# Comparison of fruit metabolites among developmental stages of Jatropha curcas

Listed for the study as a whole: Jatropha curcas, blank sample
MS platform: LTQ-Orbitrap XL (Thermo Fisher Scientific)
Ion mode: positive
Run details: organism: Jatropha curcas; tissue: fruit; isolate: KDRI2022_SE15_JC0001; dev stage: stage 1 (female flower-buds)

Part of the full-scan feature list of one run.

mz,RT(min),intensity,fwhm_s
323.170,16.49,1.0e5,8
465.102,16.49,8.6e4,9
231.170,16.52,5.2e5,7
346.132,16.52,5.2e5,9
596.154,16.52,5.0e5,9
171.149,16.52,3.8e5,16
177.034,16.52,3.7e5,18
304.186,16.52,2.0e5,9
146.118,16.52,1.0e5,11
332.181,16.52,9.5e4,9
362.192,16.52,8.2e4,9
280.129,16.55,3.3e5,9
599.160,16.55,1.4e5,9
290.171,16.55,1.4e5,7
256.039,16.55,1.3e5,9
453.139,16.58,3.4e5,7
376.171,16.58,2.8e5,9
595.144,16.58,2.6e5,9
283.081,16.58,2.2e5,9
178.123,16.61,6.5e5,11
360.705,16.61,1.3e5,11
301.092,16.61,1.1e5,7
899.203,16.61,8.1e4,11
294.145,16.64,2.8e5,9
208.064,16.64,2.1e5,9
208.056,16.64,1.7e5,9
246.097,16.64,1.5e5,7
190.050,16.67,7.4e5,11
439.071,16.67,4.0e5,7
278.024,16.67,3.8e5,11
415.113,16.67,3.6e5,7
646.125,16.67,2.8e5,7
338.081,16.67,2.6e5,11
162.055,16.67,2.3e5,11
296.034,16.67,2.1e5,11
230.042,16.67,2.1e5,11
319.050,16.67,2.0e5,11
1012.163,16.67,1.9e5,7
164.534,16.67,1.8e5,11
1008.132,16.67,1.4e5,11
1123.678,16.67,1.2e5,27
227.034,16.67,1.1e5,9
485.077,16.67,1.1e5,9
144.021,16.67,8.8e4,11
822.136,16.70,6.0e5,11
787.099,16.70,2.6e5,20
413.141,16.70,2.4e5,7
166.035,16.70,1.2e5,449
805.110,16.70,1.2e5,20
208.056,16.70,1.1e5,12
390.187,16.70,1.0e5,9
742.212,16.72,8.0e5,9
192.581,16.72,2.0e5,7
625.187,16.72,1.7e5,9
384.155,16.72,9.1e4,7
355.102,16.75,6.1e5,9
173.081,16.75,2.0e5,5
163.039,16.75,1.1e5,7
332.181,16.75,8.7e4,11
295.165,16.75,8.2e4,7
447.245,16.75,8.1e4,11
223.108,16.78,5.7e5,9
191.091,16.78,3.5e5,9
268.081,16.78,2.4e5,9
461.224,16.78,1.4e5,9
218.139,16.78,1.3e5,9
177.034,16.81,3.9e5,11
757.197,16.81,1.8e5,9
448.229,16.81,1.3e5,9
330.202,16.81,8.7e4,22
818.104,16.84,3.5e5,84
302.207,16.84,9.5e4,11
369.711,16.84,9.0e4,7
274.092,16.88,6.9e5,11
281.794,16.88,1.4e5,8
374.228,16.88,1.4e5,10
291.086,16.88,1.1e5,10
246.097,16.88,1.1e5,9
743.203,16.91,4.2e5,8
595.144,16.91,3.9e5,11
289.070,16.91,1.3e5,11
422.187,16.91,8.8e4,8
611.139,16.94,3.6e5,8
267.134,16.94,2.8e5,8
502.119,16.94,1.6e5,11
217.029,16.94,1.1e5,8
727.208,16.97,6.1e5,8
819.108,16.97,1.7e5,46
741.202,16.97,1.5e5,10
392.155,16.97,1.1e5,8
130.008,17.00,2.2e5,91
611.160,17.00,1.6e5,11
465.102,17.00,1.2e5,9
629.171,17.00,8.6e4,10
265.143,17.04,2.4e5,9
237.123,17.04,2.4e5,9
485.092,17.04,1.8e5,12
280.129,17.04,1.3e5,7
462.233,17.04,1.2e5,7
883.208,17.07,2.5e5,9
216.087,17.07,1.1e5,9
448.229,17.07,1.1e5,9
135.102,17.09,7.7e5,5
188.071,17.12,5.7e5,5
285.097,17.12,1.4e5,10
905.271,17.12,1.2e5,7
621.142,17.12,1.1e5,14
526.112,17.12,1.0e5,10
435.129,17.12,1.0e5,10
922.298,17.12,9.6e4,7
1179.304,17.12,8.8e4,8
1068.320,17.12,8.3e4,7
379.160,17.15,5.4e5,6
414.197,17.15,4.1e5,6
397.170,17.15,3.5e5,6
523.102,17.15,1.6e5,12
152.128,17.15,1.6e5,10
187.108,17.15,1.0e5,10
157.084,17.15,9.2e4,10
657.229,17.17,5.9e5,8
669.124,17.17,1.1e5,17
157.086,17.17,8.8e4,11
180.159,17.17,8.6e4,13
1217.362,17.20,5.0e5,8
601.260,17.20,4.6e5,8
206.094,17.20,4.5e5,7
281.113,17.20,3.1e5,8
404.182,17.20,2.3e5,8
205.107,17.20,1.3e5,10
205.090,17.20,1.2e5,13
188.074,17.20,8.2e4,8
295.129,17.23,3.3e5,8
1005.169,17.23,2.6e5,8
316.186,17.23,2.0e5,20
1113.299,17.23,1.2e5,8
476.260,17.26,5.8e5,10
205.103,17.26,4.0e5,8
424.174,17.26,3.1e5,8
283.118,17.26,2.5e5,8
205.088,17.26,2.2e5,8
909.209,17.26,1.9e5,8
205.086,17.26,1.8e5,10
205.084,17.26,1.5e5,5
145.086,17.26,1.1e5,16
293.122,17.26,1.0e5,10
649.297,17.26,1.0e5,8
286.176,17.26,9.4e4,20
817.266,17.26,8.8e4,7
283.081,17.28,9.2e4,10
300.201,17.31,4.9e5,8
613.176,17.31,1.8e5,10
328.233,17.31,1.6e5,8
283.175,17.31,1.5e5,8
803.287,17.31,1.5e5,12
565.203,17.31,1.2e5,8
265.143,17.31,1.0e5,8
599.196,17.34,4.7e5,9
616.223,17.34,2.8e5,12
437.144,17.34,1.7e5,10
887.260,17.34,1.3e5,9
361.112,17.34,1.1e5,7
290.522,17.34,1.1e5,9
595.165,17.34,8.2e4,8
743.202,17.37,8.2e5,12
333.081,17.37,5.9e5,9
986.204,17.37,4.9e5,7
297.060,17.37,2.2e5,7
507.074,17.37,2.1e5,9
282.536,17.37,1.9e5,9
527.061,17.37,1.6e5,9
153.018,17.37,1.6e5,5
799.156,17.37,1.5e5,7
522.124,17.37,1.5e5,10
629.134,17.37,1.4e5,7
171.029,17.37,1.3e5,9
1052.457,17.37,1.2e5,9
279.050,17.37,1.1e5,9
523.048,17.37,1.0e5,9
274.548,17.37,8.9e4,7
204.086,17.40,1.4e5,11
301.091,17.43,1.4e5,7
959.099,17.43,1.0e5,9
615.191,17.46,4.0e5,9
632.218,17.46,2.4e5,7
284.076,17.46,1.7e5,9
300.191,17.46,1.2e5,18
313.091,17.49,1.9e5,16
329.565,17.49,1.1e5,7
474.255,17.49,1.1e5,9
1157.292,17.49,1.1e5,7
1318.361,17.49,1.0e5,11
649.113,17.49,8.9e4,7
819.088,17.52,3.5e5,11
1006.136,17.52,9.7e4,11
346.149,17.55,2.0e5,9
227.128,17.55,9.5e4,14
381.175,17.58,1.8e5,9
295.102,17.58,1.7e5,9
403.157,17.58,1.5e5,9
405.133,17.58,1.4e5,9
